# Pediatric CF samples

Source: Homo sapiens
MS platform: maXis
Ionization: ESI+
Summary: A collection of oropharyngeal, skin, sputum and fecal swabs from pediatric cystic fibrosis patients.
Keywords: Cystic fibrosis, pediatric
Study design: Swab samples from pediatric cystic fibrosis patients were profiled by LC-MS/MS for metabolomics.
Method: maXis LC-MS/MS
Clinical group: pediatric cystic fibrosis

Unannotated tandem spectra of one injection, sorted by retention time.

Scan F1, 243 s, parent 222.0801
105.0331  562 | 106.0367  68 | 119.0344  64 | 121.0346  36 | 147.0445  36 | 149.0588  123 | 163.0224  111 | 165.0607  46 | 173.0213  41 | 181.0342  356 | 182.0327  54 | 183.0326  128 | 191.0344  41 | 199.0446  999 | 200.0451  200 | 201.0425  159 | 202.0477  35 | 207.0481  62

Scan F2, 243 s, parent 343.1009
105.0331  999 | 106.0348  64 | 137.0563  74 | 149.0598  75 | 163.0447  77 | 163.0760  109 | 165.0082  56 | 181.0512  165 | 182.0476  68 | 194.9708  55 | 197.0126  94 | 201.0393  64 | 207.0500  82 | 211.9773  52 | 212.9913  77 | 215.0258  119 | 238.9948  76 | 284.0299  67

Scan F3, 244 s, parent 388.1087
105.0335  397 | 149.0610  363 | 179.0000  123 | 181.0482  638 | 182.0515  96 | 197.0109  178 | 197.1166  78 | 215.0200  484 | 233.0798  93 | 249.0407  111 | 251.0811  72 | 267.0554  458 | 268.0533  103 | 282.0837  699 | 283.0886  94 | 285.0646  999 | 321.0604  76 | 371.0744  231

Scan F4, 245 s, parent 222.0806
101.0272  30 | 105.0329  692 | 106.0380  53 | 121.0323  77 | 145.0109  38 | 149.0604  207 | 163.0267  89 | 164.0241  36 | 165.0209  46 | 165.0600  69 | 181.0335  237 | 182.0402  59 | 183.0302  80 | 189.0438  46 | 199.0445  999 | 200.0467  140 | 201.0415  185 | 207.0463  148

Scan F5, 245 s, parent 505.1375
160.9900  100 | 179.0016  268 | 197.0112  296 | 215.0219  999 | 216.0270  85 | 233.0304  114 | 233.0789  157 | 249.0422  281 | 267.0539  739 | 268.0577  86 | 285.0644  944 | 286.0703  107 | 293.1403  134 | 295.0474  693 | 295.1495  150 | 296.0502  79 | 313.0573  463 | 314.0591  89

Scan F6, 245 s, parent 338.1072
105.0334  509 | 145.0169  122 | 160.9912  211 | 163.0298  160 | 178.9991  241 | 181.0365  156 | 197.0123  631 | 199.0466  109 | 202.0154  107 | 215.0220  999 | 216.0241  280 | 225.0636  83 | 233.0318  121 | 249.0432  130 | 267.0488  99 | 268.0558  88 | 285.0676  185 | 286.0657  104

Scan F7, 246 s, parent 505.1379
123.0390  117 | 178.9993  155 | 181.0530  174 | 197.0127  333 | 215.0213  970 | 233.0736  361 | 234.0819  130 | 249.0409  120 | 267.0505  528 | 268.0571  116 | 279.0760  136 | 285.0648  999 | 293.1304  249 | 295.0507  420 | 295.1527  426 | 313.0481  187 | 353.0999  159 | 369.0124  117

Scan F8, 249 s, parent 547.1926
233.0783  177 | 337.1036  999 | 338.1071  185 | 339.1128  37

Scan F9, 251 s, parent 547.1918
233.0782  124 | 337.1029  999 | 338.1063  187

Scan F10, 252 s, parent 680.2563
337.1036  544 | 338.1058  107 | 365.1339  999 | 365.1902  47 | 366.1373  171 | 367.1378  31

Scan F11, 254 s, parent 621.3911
91.0750  97 | 178.1152  149 | 277.1016  999 | 277.1439  104 | 278.0979  142 | 279.1596  96 | 293.1710  155 | 305.1348  446 | 306.1484  113 | 307.1493  104 | 309.1251  93 | 309.1748  131 | 337.1007  521 | 363.1617  99 | 365.1339  243 | 368.1717  113 | 419.1933  96 | 483.1478  92

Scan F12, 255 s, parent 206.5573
76.9289  179 | 105.0329  402 | 105.0706  180 | 110.9744  140 | 111.0794  149 | 119.0505  135 | 123.0448  163 | 135.0112  165 | 137.0246  135 | 145.1031  145 | 151.0371  137 | 155.0318  514 | 158.0945  140 | 173.0477  239 | 175.0369  140 | 191.0576  999 | 195.0522  171 | 197.0097  194

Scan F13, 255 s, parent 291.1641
157.0715  54 | 175.0803  220 | 176.0818  77 | 193.0914  999 | 194.0944  294 | 195.0877  148 | 209.0685  89 | 213.0960  30 | 231.1049  91 | 232.1101  31 | 273.1564  50

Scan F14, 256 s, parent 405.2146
155.0375  91 | 173.0459  87 | 174.0535  60 | 191.0581  315 | 192.0610  32 | 207.0372  33 | 209.0678  999 | 227.0802  122 | 286.1528  30 | 307.1381  52

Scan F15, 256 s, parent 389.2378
107.0864  86 | 149.0613  114 | 157.0696  186 | 167.0691  100 | 175.0895  117 | 181.0469  107 | 191.0610  100 | 193.0909  999 | 194.0946  181 | 195.0917  221 | 209.0680  180 | 211.1170  86 | 237.0957  108 | 255.1373  97 | 267.1260  87 | 273.1530  320 | 291.1630  174 | 373.0818  125

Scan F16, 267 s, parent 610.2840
115.0372  176 | 133.0502  185 | 197.0567  121 | 211.0718  280 | 225.0854  157 | 235.0729  165 | 281.1511  999 | 282.1530  374 | 283.1707  242 | 293.1846  117 | 295.1519  125 | 305.1491  374 | 306.1531  115 | 316.1078  330 | 323.1551  151 | 337.1081  242 | 338.1017  170 | 347.1624  334

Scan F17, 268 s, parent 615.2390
115.0405  56 | 143.0707  66 | 149.0592  70 | 175.1076  77 | 188.0676  41 | 221.1488  41 | 233.1499  44 | 264.2668  43 | 283.1558  49 | 300.1795  42 | 335.0966  40 | 337.1024  85 | 349.1613  40 | 351.1034  49 | 351.2318  46 | 394.9865  63 | 517.6844  41 | 615.2416  999

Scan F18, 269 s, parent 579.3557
147.0732  220 | 233.0748  84 | 260.1581  206 | 263.1221  98 | 265.0981  77 | 267.1554  276 | 324.2235  83 | 337.1035  999 | 338.1055  203 | 365.1292  147 | 365.1906  204 | 366.1354  261 | 367.1330  87 | 394.7480  79 | 470.2917  180 | 478.2740  125 | 577.3323  95 | 579.3535  164

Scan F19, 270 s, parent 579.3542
130.0530  172 | 147.0740  112 | 183.1514  139 | 243.1283  159 | 251.1483  94 | 260.1605  167 | 264.1311  131 | 265.1384  110 | 267.1552  317 | 337.1033  999 | 338.1025  214 | 339.1095  102 | 365.1342  459 | 365.1958  183 | 366.1403  220 | 450.2776  93 | 478.2745  266 | 479.2755  100

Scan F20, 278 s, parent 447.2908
93.0719  34 | 100.9326  29 | 109.0966  33 | 139.0745  61 | 166.0493  51 | 167.0716  41 | 176.9124  29 | 189.1118  61 | 193.0513  28 | 233.0846  65 | 259.0366  35 | 269.0875  31 | 270.0909  31 | 295.1959  28 | 324.0915  28 | 333.0485  29 | 409.1143  29 | 447.2911  999

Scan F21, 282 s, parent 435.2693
85.0652  60 | 123.0838  137 | 133.1032  67 | 137.0470  60 | 154.0420  70 | 165.0437  63 | 213.1112  65 | 215.0249  61 | 246.9124  92 | 286.1208  61 | 293.1633  63 | 335.1771  157 | 347.4272  66 | 369.1761  105 | 417.2466  150 | 419.2937  63 | 433.2515  130 | 435.2695  999

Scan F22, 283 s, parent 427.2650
121.0635  117 | 121.1002  93 | 127.0756  77 | 163.1065  107 | 187.0784  80 | 215.0173  97 | 215.0990  89 | 229.0914  158 | 231.1189  91 | 236.1164  87 | 255.1099  77 | 271.0975  74 | 275.0873  119 | 279.0472  83 | 286.1239  76 | 375.2362  74 | 425.2121  167 | 427.2642  999

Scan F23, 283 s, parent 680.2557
243.0967  31 | 337.1012  574 | 338.1046  65 | 365.1339  999 | 365.1838  63 | 366.1374  263 | 367.1441  50

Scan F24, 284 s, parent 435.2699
105.0367  84 | 150.0990  47 | 168.0503  60 | 195.0916  52 | 195.1345  51 | 203.1332  45 | 219.1072  47 | 219.9786  66 | 229.0699  68 | 251.1232  114 | 277.1463  45 | 335.1813  49 | 347.2119  61 | 367.0094  52 | 417.2590  79 | 418.2671  53 | 433.2257  93 | 435.2664  999

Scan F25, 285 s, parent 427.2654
95.0852  153 | 144.0879  106 | 149.9896  105 | 185.0125  103 | 204.0761  110 | 211.0860  127 | 213.0428  117 | 221.0702  159 | 231.0527  118 | 245.0680  243 | 247.1037  235 | 249.0631  116 | 285.1261  123 | 311.1949  114 | 341.1461  105 | 367.1797  111 | 425.1816  129 | 427.2623  999

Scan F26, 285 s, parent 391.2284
95.0846  736 | 125.0959  745 | 131.0004  440 | 132.0923  502 | 137.0975  486 | 149.0924  555 | 187.0896  424 | 189.1099  999 | 203.1202  497 | 213.1126  417 | 217.0222  401 | 217.1401  521 | 227.1250  555 | 235.0947  409 | 237.0794  502 | 239.1141  428 | 273.0991  606 | 389.2474  621

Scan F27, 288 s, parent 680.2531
337.1029  487 | 338.1073  111 | 365.1340  999 | 365.2275  30 | 366.1382  164 | 367.1368  42

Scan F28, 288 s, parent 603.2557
261.1066  170 | 365.1339  999 | 366.1399  244 | 367.1363  36 | 367.2066  31

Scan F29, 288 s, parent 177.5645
80.0483  81 | 84.9592  61 | 97.9958  63 | 98.9747  139 | 105.0337  999 | 112.9889  175 | 119.0201  43 | 119.0454  69 | 127.0031  90 | 131.0018  173 | 133.0185  95 | 134.9982  57 | 138.9926  66 | 145.0121  59 | 151.0263  106 | 163.0743  46 | 169.0404  122 | 171.0496  60

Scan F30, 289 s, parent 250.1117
91.0599  91 | 105.0339  239 | 107.0839  138 | 135.0479  141 | 163.0215  95 | 181.0360  250 | 193.1055  98 | 197.0178  80 | 199.0448  999 | 200.0496  163 | 201.0436  264 | 203.0510  175 | 215.0208  129 | 221.0650  361 | 223.0624  280 | 239.0749  529 | 240.0869  127 | 245.0547  81
